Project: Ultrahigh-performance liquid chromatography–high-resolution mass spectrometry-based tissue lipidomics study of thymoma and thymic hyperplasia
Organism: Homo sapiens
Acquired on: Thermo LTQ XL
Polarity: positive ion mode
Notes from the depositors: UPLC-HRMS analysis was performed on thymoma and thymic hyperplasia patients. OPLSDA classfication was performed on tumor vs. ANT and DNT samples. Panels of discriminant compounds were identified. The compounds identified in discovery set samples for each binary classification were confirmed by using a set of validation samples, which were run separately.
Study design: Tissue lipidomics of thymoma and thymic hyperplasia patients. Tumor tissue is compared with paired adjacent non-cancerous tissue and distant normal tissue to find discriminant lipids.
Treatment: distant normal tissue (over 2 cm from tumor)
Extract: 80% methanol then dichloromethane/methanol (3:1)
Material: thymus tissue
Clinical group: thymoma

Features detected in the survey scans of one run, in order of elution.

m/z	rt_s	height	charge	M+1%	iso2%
198.276	579	1.8e4	-	-	-
429.360	579	7.8e3	-	-	-
791.601	579	6.8e3	-	-	-
604.500	579	6.3e3	-	-	-
760.548	579	6.0e3	-	-	-
384.335	580	1.5e4	-	-	-
790.517	580	1.2e4	-	-	-
787.579	580	1.2e4	-	-	-
558.508	581	1.4e4	-	-	-
563.463	581	6.5e3	-	-	-
817.576	582	2.1e4	-	-	-
877.547	582	1.4e4	-	-	-
825.617	582	1.3e4	-	-	-
791.543	582	1.1e4	-	-	-
200.141	583	1.1e4	-	-	-
604.509	583	9.2e3	-	-	-
720.624	583	7.6e3	-	-	-
813.660	583	7.0e3	-	-	-
771.633	584	2.0e4	-	-	-
466.497	584	2.0e4	1	30	-
151.035	584	1.0e4	-	-	-
559.512	584	7.1e3	-	-	-
760.555	584	6.9e3	-	-	-
130.086	584	6.3e3	-	-	-
829.677	585	1.2e4	1	53	-
723.600	585	1.0e4	-	-	-
786.651	585	9.0e3	-	-	-
655.469	585	6.2e3	-	-	-
786.573	586	1.4e4	-	-	-
200.143	586	9.2e3	-	-	-
603.499	586	8.4e3	-	-	-
634.540	587	5.7e4	1	34	-
746.632	587	1.2e4	-	-	-
720.616	587	8.2e3	-	-	-
842.589	589	1.0e4	-	-	-
662.571	589	9.7e3	-	-	-
824.634	589	7.8e3	-	-	-
720.569	589	6.9e3	-	-	-
384.370	590	6.8e3	-	-	-
755.578	591	1.7e4	-	-	-
429.377	591	7.6e3	-	-	-
688.587	592	1.2e4	1	46	-
682.487	592	7.1e3	-	-	-
225.149	592	6.3e3	-	-	-
722.597	593	6.6e4	-	-	-
749.613	593	1.6e4	-	-	-
660.556	594	5.8e4	1	36	7
754.575	594	3.4e4	-	-	-
822.635	594	3.2e4	-	-	-
720.560	594	8.4e3	-	-	-
383.335	594	6.5e3	-	-	-
605.523	594	6.3e3	-	-	-
843.593	594	6.2e3	-	-	-
384.336	595	1.6e4	-	-	-
429.416	595	8.8e3	-	-	-
773.607	595	7.1e3	-	-	-
429.386	595	6.6e3	-	-	-
273.494	596	6.6e3	-	-	-
612.555	596	2.9e4	1	31	-
524.539	596	1.9e4	1	46	-
823.639	596	1.6e4	-	-	-
686.571	596	1.2e4	-	-	-
200.142	596	1.1e4	-	-	-
746.640	596	1.1e4	-	-	-
198.278	597	1.6e4	-	-	-
771.580	597	8.3e3	-	-	-
195.123	597	6.4e3	-	-	-
836.630	599	7.7e3	-	-	-
429.391	600	1.4e4	-	-	-
436.341	601	1.6e4	1	29	-
794.568	602	6.0e4	1	37	9
800.570	602	6.3e3	-	-	-
676.527	603	3.0e4	-	-	-
384.337	603	1.9e4	1	27	-
429.420	603	8.9e3	-	-	-
786.574	603	8.9e3	-	-	-
770.636	603	7.5e3	-	-	-
747.576	603	7.1e3	-	-	-
677.530	606	1.0e4	-	-	-
605.502	606	6.9e3	-	-	-
605.530	606	6.6e3	-	-	-
800.615	607	6.7e4	1	43	12
605.453	607	1.9e4	1	35	-
848.650	607	1.4e4	-	-	-
744.608	607	9.6e3	-	-	-
734.550	607	8.8e3	-	-	-
702.508	607	7.5e3	-	-	-
756.569	607	6.2e3	-	-	-
774.539	608	2.2e4	1	51	-
589.479	608	1.7e4	1	39	-
605.454	608	1.6e4	1	41	-
384.337	609	2.0e4	-	-	-
705.552	609	1.3e4	-	-	-
200.145	609	1.2e4	-	-	-
595.613	609	9.3e3	1	38	-
746.574	609	8.7e3	-	-	-
429.392	610	1.3e4	-	-	-
188.142	610	7.4e3	-	-	-
796.587	610	7.0e3	-	-	-
966.122	610	6.3e3	-	-	-
